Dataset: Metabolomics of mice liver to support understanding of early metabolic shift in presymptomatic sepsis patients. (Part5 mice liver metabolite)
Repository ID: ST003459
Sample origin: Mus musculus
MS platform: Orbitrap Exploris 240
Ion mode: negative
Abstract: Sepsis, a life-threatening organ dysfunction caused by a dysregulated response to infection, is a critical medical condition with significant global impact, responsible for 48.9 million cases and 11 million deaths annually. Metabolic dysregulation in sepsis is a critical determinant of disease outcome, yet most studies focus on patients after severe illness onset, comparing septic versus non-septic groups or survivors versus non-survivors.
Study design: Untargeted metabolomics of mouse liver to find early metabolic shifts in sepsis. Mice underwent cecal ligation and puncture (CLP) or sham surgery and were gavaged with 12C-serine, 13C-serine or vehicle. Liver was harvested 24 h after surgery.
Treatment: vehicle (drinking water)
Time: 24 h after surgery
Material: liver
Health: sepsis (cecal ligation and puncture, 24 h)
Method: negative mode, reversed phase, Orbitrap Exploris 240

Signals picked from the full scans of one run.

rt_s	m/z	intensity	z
93	112.988	9.8e4	-
93	208.986	9.7e4	-
93	355.009	8.4e4	-
93	71.014	5.9e4	-
93	281.905	5.3e4	-
93	327.910	5.2e4	-
93	85.029	4.5e4	-
94	290.088	9.1e4	-
94	253.131	6.5e4	-
96	257.879	1.3e5	-
96	177.913	9.6e4	-
96	259.876	8.1e4	-
96	222.911	7.4e4	-
96	232.939	6.7e4	-
96	159.011	5.6e4	-
96	390.870	5.3e4	-
96	115.004	2.3e5	-
96	125.018	1.1e5	-
96	215.937	6.0e4	-
96	228.081	5.3e4	-
97	275.089	2.2e5	1
97	164.836	1.1e5	-
97	183.848	8.3e4	-
97	207.051	6.2e4	-
98	255.822	9.5e4	-
99	267.848	3.5e4	-
101	228.846	7.4e4	-
101	210.879	5.7e4	-
101	125.899	4.9e4	-
101	157.863	4.3e4	-
101	171.879	3.8e4	-
101	295.882	3.6e4	-
102	283.856	6.2e4	-
103	463.794	4.9e4	-
103	187.109	3.8e4	-
104	293.885	1.0e5	-
104	165.844	6.7e4	-
104	177.845	3.7e4	-
104	500.785	3.5e4	-
105	163.847	2.4e5	-
105	209.834	2.2e5	-
105	187.874	2.1e5	-
105	199.899	1.8e5	-
105	163.941	1.7e5	-
105	238.875	1.4e5	-
105	153.913	1.4e5	-
105	179.936	1.3e5	-
105	173.926	1.3e5	-
105	144.923	1.2e5	-
105	189.871	1.2e5	-
105	223.902	1.2e5	-
105	133.907	1.1e5	-
105	213.873	1.1e5	-
105	148.879	9.5e4	-
105	265.890	8.8e4	-
105	275.919	8.8e4	-
105	85.947	8.0e4	-
105	119.908	7.8e4	-
105	303.913	7.6e4	-
105	252.916	7.6e4	-
105	143.884	7.5e4	-
105	102.934	7.2e4	-
105	242.888	6.1e4	-
105	240.872	6.0e4	-
105	230.843	5.8e4	-
105	352.854	5.5e4	-
105	285.853	4.3e4	-
105	101.934	4.2e4	-
105	99.926	3.4e4	-
105	201.136	1.8e5	-
105	315.864	4.3e4	-
106	157.872	2.1e5	-
106	136.863	1.6e5	-
106	494.790	5.6e4	-
106	656.715	5.4e4	1
106	159.869	4.7e4	-
106	182.897	4.6e4	-
106	334.838	4.5e4	-
106	98.907	4.2e4	-
106	461.795	4.1e4	1
106	196.073	3.6e4	-
107	230.115	1.2e5	-
107	453.787	4.3e4	-
107	465.787	9.0e4	-
107	498.785	4.3e4	-
108	123.902	1.6e5	-
108	248.904	9.2e4	-
108	91.912	7.2e4	-
108	220.909	5.8e4	-
108	205.936	4.1e4	-
108	254.982	4.0e4	-
109	276.913	6.7e4	-
109	203.890	5.9e4	-
109	299.919	5.3e4	-
109	305.870	3.6e4	-
109	419.933	2.3e5	-
109	270.010	2.2e5	-
109	240.937	1.7e5	-
109	251.974	1.6e5	-
109	143.935	1.3e5	-
109	582.866	1.2e5	1
109	361.136	1.1e5	-
109	232.931	1.0e5	-
109	374.987	1.0e5	-
109	242.934	9.8e4	-
109	307.000	9.7e4	-
109	252.962	9.2e4	-
109	318.953	9.2e4	-
109	158.908	8.7e4	-
109	258.999	7.5e4	-
109	373.927	7.5e4	-
109	273.972	7.3e4	-
109	213.918	7.1e4	-
109	378.930	6.5e4	-
109	103.920	6.3e4	-
109	407.932	5.4e4	-
109	278.910	5.3e4	-
109	175.942	4.2e4	-
109	303.005	4.1e4	-
109	277.984	4.0e4	-
109	157.931	3.6e4	-
109	320.950	3.5e4	-
109	185.947	3.4e4	-
109	536.861	3.3e4	-
110	126.881	1.7e5	-
110	349.868	8.1e4	1
110	339.838	6.3e4	-
110	197.890	4.7e4	-
110	149.887	4.4e4	-
110	138.907	4.1e4	-
110	146.931	4.1e4	-
111	136.910	1.3e5	-
111	128.878	1.3e5	-
111	276.139	1.0e5	-
111	257.914	7.2e4	-
111	193.877	5.3e4	-
111	248.887	4.5e4	-
111	159.894	3.7e4	-
111	344.866	6.5e4	-
111	207.976	4.5e4	-
111	153.900	4.1e4	-
111	160.893	3.9e4	-
111	179.981	3.8e4	-
112	307.856	1.2e5	-
112	162.893	6.2e4	-
112	178.880	3.8e4	-
113	180.900	1.5e5	-
114	348.026	4.4e4	-
115	221.842	1.6e5	-
115	272.173	1.5e5	-
116	219.845	2.3e5	-
116	229.874	2.1e5	-
116	272.958	1.8e5	-
116	170.871	1.5e5	-
116	164.836	1.4e5	-
116	258.978	1.4e5	-
116	304.984	1.4e5	-
116	239.903	1.3e5	-
116	305.992	1.3e5	-
116	183.848	1.2e5	-
116	172.868	1.0e5	-
116	187.861	1.0e5	-
116	134.988	1.0e5	-
116	128.035	9.6e4	-
116	170.833	9.0e4	-
116	256.955	8.8e4	-
116	185.845	7.2e4	-
116	238.858	7.0e4	-
116	189.858	6.6e4	-
116	168.836	6.4e4	-
116	326.830	6.2e4	-
116	172.830	6.1e4	-
116	275.880	5.2e4	-
116	210.885	4.2e4	-
116	240.855	4.1e4	-
116	295.963	4.0e4	-
116	246.965	4.0e4	-
116	626.856	3.3e4	-
116	197.808	1.4e5	-
116	255.822	9.9e4	-
116	257.819	9.4e4	-
116	231.871	7.9e4	-
116	199.805	6.2e4	-
116	265.851	6.1e4	-
116	185.884	3.4e4	-
117	195.811	1.1e5	-
117	376.136	3.7e4	-
118	327.966	1.8e5	1
118	337.994	9.6e4	-
118	353.913	4.3e4	-
118	355.910	3.7e4	-
120	161.850	2.4e5	-
120	187.874	1.9e5	-
120	219.863	1.9e5	-
120	293.885	1.0e5	-
120	165.844	7.6e4	-
120	283.856	6.8e4	-
120	242.887	5.5e4	-
120	211.918	4.3e4	-
120	179.842	4.2e4	-
120	171.879	4.1e4	-
120	216.870	3.5e4	-
120	203.844	3.4e4	-
121	336.859	1.4e5	-
121	338.859	5.9e4	-
121	221.947	5.6e4	-
121	496.790	4.5e4	-
121	308.865	3.6e4	-
121	511.793	1.1e5	-
121	656.715	7.2e4	1
121	466.792	3.6e4	-
122	189.870	1.3e5	-
122	275.919	6.9e4	-
122	169.907	6.4e4	-
122	155.910	5.2e4	-
122	122.894	4.6e4	-
123	123.902	1.5e5	-
123	144.923	1.2e5	1
123	173.926	1.1e5	-
123	123.878	1.0e5	-
123	213.873	1.0e5	-
123	265.890	8.7e4	-
123	143.884	8.3e4	-
123	119.907	7.5e4	-
123	145.881	6.9e4	-
123	141.912	4.8e4	-
123	126.874	4.0e4	-
123	267.887	3.4e4	-
123	163.897	3.3e4	-
124	187.072	9.6e4	-
124	249.055	4.0e4	-
125	173.963	2.4e5	-
125	244.968	1.4e5	-
125	155.952	1.1e5	-
125	183.947	8.3e4	-
125	241.974	7.3e4	-
125	199.978	6.3e4	-
125	267.944	6.1e4	-
125	225.957	5.9e4	-
125	171.896	4.7e4	-
125	99.926	4.6e4	-
125	379.898	3.8e4	-
126	227.937	2.0e5	-
126	346.880	1.9e5	1
126	229.952	1.8e5	-
126	187.978	1.8e5	-
126	232.976	1.7e5	-
126	188.949	1.7e5	-
126	268.978	1.4e5	-
126	229.972	1.3e5	-
126	420.916	1.2e5	1
126	332.900	1.1e5	-
126	203.014	1.1e5	-
126	377.898	8.6e4	-
126	144.959	8.4e4	-
126	392.886	7.8e4	1
126	464.943	7.2e4	-
126	180.917	7.1e4	-
126	185.963	6.7e4	-
126	313.005	6.4e4	-
126	115.021	6.3e4	-
126	87.009	5.9e4	-
126	410.888	5.9e4	-
126	234.976	5.6e4	-
126	367.869	5.1e4	-
126	376.927	4.8e4	-
126	143.952	4.6e4	-
126	227.973	4.5e4	-
126	375.918	4.5e4	-
126	221.012	4.4e4	-
126	188.921	4.4e4	-
126	322.871	4.1e4	-
126	196.957	3.9e4	-
126	390.906	3.6e4	-
126	214.897	3.6e4	-
126	242.979	3.5e4	-
126	411.895	3.3e4	-
127	260.909	7.4e4	-
127	189.957	5.2e4	-
127	535.830	5.1e4	1
127	258.909	4.4e4	-
127	261.910	4.4e4	-
127	273.901	3.6e4	-
127	215.886	1.9e5	-
127	223.918	1.6e5	-
127	233.947	1.3e5	-
127	201.957	1.2e5	-
127	262.909	1.1e5	-
127	169.899	7.9e4	-
127	334.880	7.6e4	-
127	179.928	6.8e4	-
127	422.896	6.6e4	1
127	259.910	6.4e4	-
127	157.968	6.3e4	-
127	256.911	6.0e4	-
127	412.867	5.0e4	-
127	172.947	4.9e4	-
127	264.912	4.7e4	-
127	537.809	4.0e4	-
127	262.087	3.9e4	-
127	217.883	3.7e4	-
128	225.915	5.2e4	-
129	379.877	1.0e5	-
129	369.848	7.7e4	-
129	162.839	2.0e5	-
129	244.130	1.4e5	1
129	98.907	4.1e4	-
129	189.858	3.6e4	-
130	164.836	6.2e4	-
130	187.861	4.5e4	-
130	183.848	4.3e4	-
131	256.955	7.1e4	-
132	352.013	5.0e4	-
132	100.934	2.0e5	-
132	341.984	7.1e4	-
132	102.934	6.4e4	-
132	343.981	4.2e4	-
132	362.042	4.0e4	-
132	173.093	3.6e4	-
134	201.957	3.7e4	-
135	133.907	8.5e4	-
135	119.907	5.6e4	-
135	101.934	3.6e4	-
135	315.864	3.4e4	-
139	133.907	1.1e5	-
140	148.044	1.8e5	-
140	282.937	1.4e5	-
140	293.975	1.3e5	-
140	360.953	1.2e5	-
140	272.909	1.0e5	-
140	134.988	9.1e4	-
140	274.906	8.6e4	-
140	451.905	8.1e4	-
140	248.976	7.1e4	-
140	614.838	6.4e4	1
140	237.055	6.4e4	-
140	406.959	5.5e4	-
140	283.945	5.2e4	-
140	301.982	5.2e4	-
140	310.882	4.1e4	-
140	410.902	3.9e4	-
140	350.925	3.9e4	-
140	172.830	3.9e4	-
140	338.971	3.8e4	-
140	213.918	3.5e4	-
141	160.842	2.0e5	-
141	162.839	2.0e5	-
141	157.872	1.9e5	-
141	136.863	1.2e5	-
141	126.881	1.0e5	-
141	128.878	6.6e4	-
141	159.869	4.9e4	-
141	187.861	4.8e4	-
141	339.838	4.6e4	-
141	238.858	3.4e4	-
143	148.879	1.1e5	-
144	285.874	5.0e4	-
144	295.903	4.7e4	-
144	305.932	4.5e4	-
144	235.076	4.0e4	-
144	133.907	9.3e4	-
144	119.908	5.3e4	-
144	240.872	4.9e4	-
144	115.004	3.9e4	-
144	115.921	3.5e4	-
145	216.870	4.3e4	-
147	267.848	3.3e4	-
147	187.861	5.1e4	-
147	183.848	5.1e4	-
147	185.845	3.7e4	-
149	258.182	7.7e4	-
149	359.996	4.2e4	-
149	358.988	4.0e4	-
149	179.981	3.8e4	-
149	219.845	2.2e5	-
149	265.851	5.2e4	-
152	199.805	5.3e4	-
152	187.874	2.2e5	-
152	219.863	2.0e5	-
152	213.873	1.2e5	-
152	210.879	7.8e4	-
152	171.879	4.5e4	-
152	159.860	3.8e4	-
153	216.870	4.2e4	-
155	123.902	1.6e5	-
155	143.884	1.0e5	-
155	119.908	6.9e4	-
155	136.902	4.2e4	-
155	115.921	3.4e4	-
157	217.931	1.3e5	-
157	234.934	9.7e4	-
157	275.907	7.3e4	-
157	210.958	6.5e4	-
157	322.940	5.6e4	-
157	385.891	5.5e4	-
157	250.905	4.8e4	-
157	210.907	4.8e4	-
157	340.945	3.6e4	-
157	210.885	3.4e4	-
158	345.966	1.7e5	-
